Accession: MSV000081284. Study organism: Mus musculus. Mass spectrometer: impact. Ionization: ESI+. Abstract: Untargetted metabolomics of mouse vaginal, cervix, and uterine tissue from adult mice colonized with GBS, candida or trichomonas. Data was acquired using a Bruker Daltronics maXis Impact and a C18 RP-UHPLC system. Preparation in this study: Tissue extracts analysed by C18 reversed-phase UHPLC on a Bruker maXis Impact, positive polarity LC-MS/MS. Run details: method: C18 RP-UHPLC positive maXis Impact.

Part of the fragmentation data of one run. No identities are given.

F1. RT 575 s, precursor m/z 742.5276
95.0846/55 | 146.9806/150 | 184.0712/678
261.2164/57 | 267.2661/48 | 317.2428/93
335.2547/49 | 341.2999/67 | 516.4630/57
597.4798/58 | 598.4812/147 | 599.4892/60
601.5111/999 | 602.5155/469 | 603.5195/121
640.4639/94 | 641.4637/43 | 699.5354/75

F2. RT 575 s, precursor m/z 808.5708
86.0970/30 | 146.9799/290 | 184.0708/999
185.0741/44 | 601.5094/40 | 603.5283/27
622.4827/30 | 623.4941/114 | 624.4957/54
625.5098/51 | 626.5096/25 | 747.4838/115
748.4884/52 | 749.4990/63 | 750.4973/25
805.5444/42 | 806.5573/189 | 808.5720/147

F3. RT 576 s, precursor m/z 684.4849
146.9806/74 | 164.0060/24 | 184.0703/80
479.4396/72 | 501.4200/31 | 528.5053/31
546.5176/999 | 547.5210/260 | 548.5269/34
625.4128/132 | 626.4129/50 | 684.4813/98

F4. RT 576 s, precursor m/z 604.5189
492.3957/13 | 572.5348/14 | 601.4916/20
602.4232/14 | 602.5046/355 | 604.5195/999

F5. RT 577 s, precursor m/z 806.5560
86.0973/47 | 146.9799/328 | 184.0709/999
185.0733/60 | 601.5120/69 | 603.5243/31
621.4767/104 | 622.4807/40 | 623.4929/157
624.4955/60 | 625.5071/68 | 745.4691/90
746.4717/36 | 747.4824/131 | 748.4888/60
749.4974/82 | 804.5393/110 | 806.5568/236

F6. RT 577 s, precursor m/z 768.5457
146.9798/235 | 184.0707/999 | 185.0734/44
203.1788/44 | 341.2999/216 | 342.3050/46
587.4573/99 | 597.4799/51 | 627.5251/609
628.5306/326 | 629.5317/81 | 640.4572/60
699.5340/61 | 711.4495/96 | 712.4533/48
721.4655/59 | 758.5523/43 | 766.5656/65

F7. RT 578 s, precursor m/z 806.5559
86.0968/69 | 146.9798/418 | 184.0709/999
185.0734/61 | 601.5103/76 | 602.5123/34
603.5266/35 | 621.4760/91 | 622.4811/41
623.4922/160 | 624.4963/76 | 625.5051/68
745.4668/59 | 747.4804/168 | 748.4864/72
749.4951/82 | 804.5413/97 | 806.5562/241

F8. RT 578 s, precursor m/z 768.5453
86.0969/56 | 146.9797/251 | 184.0706/999
185.0749/48 | 330.2737/64 | 341.3003/273
587.4543/96 | 588.4557/53 | 597.4751/54
627.5251/782 | 628.5294/336 | 629.5325/94
699.5328/51 | 707.4831/48 | 709.5061/48
711.4464/108 | 721.4651/52 | 766.5634/66

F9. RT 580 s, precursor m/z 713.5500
146.9796/99 | 184.0707/501 | 507.4313/32
528.4678/99 | 529.4197/46 | 529.4747/35
545.4468/83 | 554.5226/26 | 569.5064/33
571.4630/28 | 572.5327/999 | 573.5354/447
574.5355/67 | 652.4578/82 | 653.4120/27
653.4576/30 | 710.5211/34 | 711.5288/93

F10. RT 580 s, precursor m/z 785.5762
86.0971/35 | 146.9799/270 | 184.0706/999
185.0735/53 | 577.5096/77 | 578.5114/32
598.4776/24 | 599.4907/122 | 600.4952/50
722.4694/22 | 723.4810/138 | 724.4829/55
781.5444/21 | 782.5538/222 | 783.5586/109
785.5749/27

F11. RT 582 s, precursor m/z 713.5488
86.0968/27 | 146.9805/81 | 164.0071/34
184.0703/488 | 528.4643/101 | 529.4188/25
529.4692/40 | 545.4468/68 | 546.4587/20
554.5213/21 | 569.5034/26 | 572.5316/999
573.5348/422 | 574.5367/95 | 652.4559/94
653.4694/27 | 711.5303/63

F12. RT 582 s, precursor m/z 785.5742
86.0962/30 | 146.9797/223 | 184.0705/999
185.0738/47 | 577.5094/72 | 578.5151/25
598.4798/26 | 599.4905/111 | 600.4934/42
723.4811/121 | 724.4846/54 | 782.5544/200
783.5569/98 | 785.5756/34
